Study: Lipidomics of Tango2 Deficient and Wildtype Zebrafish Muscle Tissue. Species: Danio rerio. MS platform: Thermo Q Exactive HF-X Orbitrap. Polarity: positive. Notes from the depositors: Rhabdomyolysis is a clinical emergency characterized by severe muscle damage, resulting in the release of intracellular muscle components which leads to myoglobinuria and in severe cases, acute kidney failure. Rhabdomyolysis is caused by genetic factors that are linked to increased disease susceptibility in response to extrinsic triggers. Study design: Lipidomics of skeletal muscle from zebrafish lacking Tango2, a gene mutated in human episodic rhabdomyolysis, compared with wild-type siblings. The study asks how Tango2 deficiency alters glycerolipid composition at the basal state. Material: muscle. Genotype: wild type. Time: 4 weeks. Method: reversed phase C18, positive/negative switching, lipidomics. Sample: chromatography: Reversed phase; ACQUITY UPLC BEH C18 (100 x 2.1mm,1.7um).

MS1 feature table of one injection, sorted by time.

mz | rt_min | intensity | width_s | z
593.587 | 16.35 | 4.6e6 | 9 | -
998.912 | 16.38 | 5.1e7 | 17 | 1
1068.142 | 16.38 | 4.1e6 | 8 | 1
1074.946 | 16.38 | 3.4e6 | 17 | 1
633.617 | 16.38 | 3.0e6 | 7 | -
645.628 | 16.40 | 7.7e6 | 82 | 1
1003.861 | 16.40 | 3.9e6 | 16 | -
942.894 | 16.40 | 3.1e6 | 7 | -
1048.928 | 16.42 | 2.1e7 | 11 | 1
703.660 | 16.42 | 8.3e6 | 11 | -
384.326 | 16.42 | 7.5e6 | 133 | -
617.587 | 16.42 | 6.4e6 | 9 | 1
890.857 | 16.42 | 5.4e6 | 7 | 1
681.651 | 16.44 | 6.5e6 | 118 | -
1022.912 | 16.46 | 3.9e7 | 13 | 1
677.644 | 16.46 | 1.8e7 | 13 | 1
715.660 | 16.46 | 1.2e7 | 16 | 1
1027.867 | 16.46 | 3.8e6 | 12 | -
965.851 | 16.49 | 5.9e7 | 13 | 1
981.825 | 16.49 | 2.5e7 | 13 | 1
991.866 | 16.49 | 1.8e7 | 20 | -
713.645 | 16.49 | 1.3e7 | 19 | 1
619.602 | 16.49 | 1.0e7 | 8 | 1
1096.919 | 16.49 | 9.1e6 | 16 | 1
943.867 | 16.49 | 7.2e6 | 11 | -
916.876 | 16.49 | 4.3e6 | 15 | -
1016.919 | 16.51 | 1.7e7 | 13 | 1
1070.904 | 16.53 | 8.0e6 | 16 | 1
1883.700 | 16.53 | 3.1e6 | 7 | -
689.644 | 16.55 | 6.2e7 | 12 | 1
634.586 | 16.55 | 3.8e7 | 11 | -
955.810 | 16.55 | 2.8e7 | 8 | 1
990.905 | 16.55 | 2.1e7 | 9 | 1
992.867 | 16.55 | 1.5e7 | 17 | -
701.618 | 16.55 | 1.0e7 | 133 | 1
924.867 | 16.55 | 9.2e6 | 9 | 1
1007.840 | 16.55 | 8.4e6 | 16 | 1
1856.676 | 16.55 | 3.5e6 | 5 | 1
978.940 | 16.55 | 3.2e6 | 8 | -
1851.728 | 16.55 | 3.0e6 | 5 | 1
681.596 | 16.55 | 2.8e6 | 81 | -
665.599 | 16.58 | 1.5e7 | 130 | -
1088.960 | 16.58 | 8.0e6 | 17 | 1
1042.935 | 16.58 | 6.2e6 | 20 | 1
917.850 | 16.58 | 6.2e6 | 8 | -
218.862 | 16.58 | 2.8e6 | 16 | -
913.821 | 16.60 | 4.2e7 | 8 | 1
929.794 | 16.60 | 1.4e7 | 8 | 1
897.848 | 16.60 | 8.2e6 | 8 | 1
965.897 | 16.60 | 5.4e6 | 7 | -
1044.892 | 16.60 | 3.2e6 | 15 | 1
743.690 | 16.60 | 3.1e6 | 47 | 1
1205.137 | 16.62 | 6.5e6 | 9 | 1
1062.944 | 16.64 | 1.9e7 | 11 | 1
1017.878 | 16.64 | 5.1e6 | 12 | 1
717.676 | 16.67 | 1.0e7 | 11 | 1
739.661 | 16.67 | 2.8e6 | 19 | -
691.658 | 16.69 | 1.7e7 | 15 | 1
1038.942 | 16.71 | 2.6e7 | 19 | 1
1037.932 | 16.71 | 2.4e7 | 8 | -
1041.883 | 16.71 | 3.2e6 | 11 | -
701.646 | 16.73 | 7.3e6 | 18 | 1
633.618 | 16.73 | 5.6e6 | 9 | 1
605.587 | 16.73 | 5.5e6 | 8 | 1
979.866 | 16.76 | 1.5e7 | 12 | 1
995.841 | 16.76 | 6.4e6 | 13 | 1
1030.934 | 16.76 | 5.1e6 | 13 | 1
1126.996 | 16.76 | 3.2e6 | 9 | 1
1000.928 | 16.78 | 4.4e7 | 15 | 1
953.852 | 16.78 | 3.6e7 | 9 | 1
1004.920 | 16.78 | 1.1e7 | 9 | 1
1005.878 | 16.78 | 3.3e6 | 19 | -
969.826 | 16.80 | 1.3e7 | 11 | 1
703.660 | 16.80 | 8.4e6 | 13 | 1
677.643 | 16.85 | 2.2e7 | 13 | 1
927.836 | 16.85 | 2.2e7 | 9 | 1
1064.958 | 16.85 | 1.3e7 | 23 | 1
943.810 | 16.85 | 8.2e6 | 8 | 1
978.909 | 16.85 | 8.2e6 | 9 | 1
621.617 | 16.85 | 3.9e6 | 8 | 1
593.588 | 16.85 | 3.8e6 | 9 | 1
1026.944 | 16.87 | 1.1e7 | 23 | 1
1076.960 | 16.87 | 6.0e6 | 12 | 1
918.891 | 16.89 | 3.1e6 | 11 | 1
923.793 | 16.91 | 3.5e6 | 34 | -
715.661 | 16.93 | 1.6e7 | 16 | 1
705.675 | 16.93 | 3.7e6 | 15 | 1
1050.945 | 16.96 | 9.1e6 | 8 | 1
1019.895 | 16.96 | 3.7e6 | 16 | -
1009.856 | 16.98 | 7.2e6 | 15 | 1
1014.944 | 17.00 | 4.3e7 | 23 | 1
993.882 | 17.00 | 1.9e7 | 12 | 1
647.638 | 17.00 | 6.2e6 | 13 | 1
1044.950 | 17.00 | 6.1e6 | 12 | 1
620.606 | 17.00 | 3.3e6 | 7 | -
967.868 | 17.05 | 4.0e7 | 9 | 1
983.838 | 17.05 | 1.3e7 | 8 | 1
1018.936 | 17.05 | 1.3e7 | 9 | 1
952.897 | 17.05 | 5.3e6 | 8 | 1
1116.991 | 17.05 | 3.0e6 | 17 | 1
717.675 | 17.07 | 9.6e6 | 15 | 1
1005.961 | 17.07 | 3.9e6 | 9 | -
635.598 | 17.09 | 4.9e7 | 8 | 1
917.854 | 17.09 | 3.3e7 | 11 | 1
1219.153 | 17.09 | 3.2e7 | 11 | 1
941.852 | 17.09 | 2.5e7 | 8 | 1
691.657 | 17.09 | 2.4e7 | 11 | 1
957.825 | 17.09 | 1.0e7 | 8 | 1
992.920 | 17.09 | 9.5e6 | 5 | 1
925.879 | 17.09 | 5.3e6 | 8 | 1
1090.975 | 17.11 | 7.2e6 | 11 | 1
1078.996 | 17.14 | 7.3e6 | 8 | 1
805.729 | 17.14 | 4.4e6 | 8 | 1
1040.960 | 17.16 | 2.4e7 | 15 | 1
1195.126 | 17.16 | 4.8e6 | 9 | 1
745.708 | 17.18 | 4.5e6 | 14 | 1
741.676 | 17.18 | 4.3e6 | 12 | 1
719.692 | 17.20 | 4.5e6 | 11 | 1
1066.974 | 17.23 | 9.7e6 | 23 | 1
1007.895 | 17.25 | 3.2e6 | 18 | -
1002.944 | 17.27 | 2.5e7 | 16 | 1
703.660 | 17.29 | 1.0e7 | 12 | 1
1028.960 | 17.29 | 9.8e6 | 19 | 1
1119.006 | 17.29 | 3.9e6 | 12 | 1
981.884 | 17.32 | 9.7e6 | 9 | 1
997.857 | 17.32 | 4.1e6 | 9 | 1
1032.951 | 17.32 | 3.3e6 | 9 | 1
1054.976 | 17.32 | 3.3e6 | 25 | 1
677.645 | 17.34 | 2.2e7 | 12 | 1
950.912 | 17.36 | 5.4e7 | 9 | 1
955.867 | 17.36 | 7.0e6 | 11 | 1
705.674 | 17.36 | 4.0e6 | 15 | 1
971.841 | 17.36 | 3.6e6 | 9 | 1
1043.980 | 17.48 | 4.7e6 | 17 | 1
1016.960 | 17.50 | 1.2e7 | 14 | 1
901.727 | 17.55 | 3.5e6 | 96 | 1
990.944 | 17.57 | 7.3e6 | 21 | 1
836.545 | 17.59 | 3.0e6 | 106 | 1
760.586 | 18.18 | 4.2e7 | 14 | 1
806.570 | 18.18 | 2.7e7 | 24 | 1
758.570 | 18.18 | 2.2e7 | 13 | 1
734.570 | 18.18 | 1.3e7 | 14 | 1
784.585 | 18.18 | 1.3e7 | 13 | 1
782.569 | 18.18 | 1.3e7 | 20 | 1
808.584 | 18.18 | 1.1e7 | 13 | 1
756.554 | 18.18 | 1.1e7 | 20 | 1
786.601 | 18.18 | 1.0e7 | 14 | 1
780.554 | 18.18 | 9.9e6 | 20 | 1
788.616 | 18.18 | 9.2e6 | 20 | 1
834.601 | 18.18 | 7.7e6 | 14 | 1
832.585 | 18.18 | 6.9e6 | 26 | 1
774.601 | 18.18 | 6.6e6 | 13 | 1
732.554 | 18.18 | 6.1e6 | 13 | 1
820.585 | 18.18 | 4.5e6 | 13 | 1
830.570 | 18.18 | 4.0e6 | 24 | 1
746.570 | 18.18 | 3.5e6 | 10 | 1
804.554 | 18.18 | 3.4e6 | 13 | 1
772.586 | 18.18 | 3.2e6 | 14 | 1
748.585 | 18.18 | 3.0e6 | 9 | 1
754.539 | 18.18 | 2.8e6 | 24 | 1
790.575 | 18.18 | 2.8e6 | 26 | 1
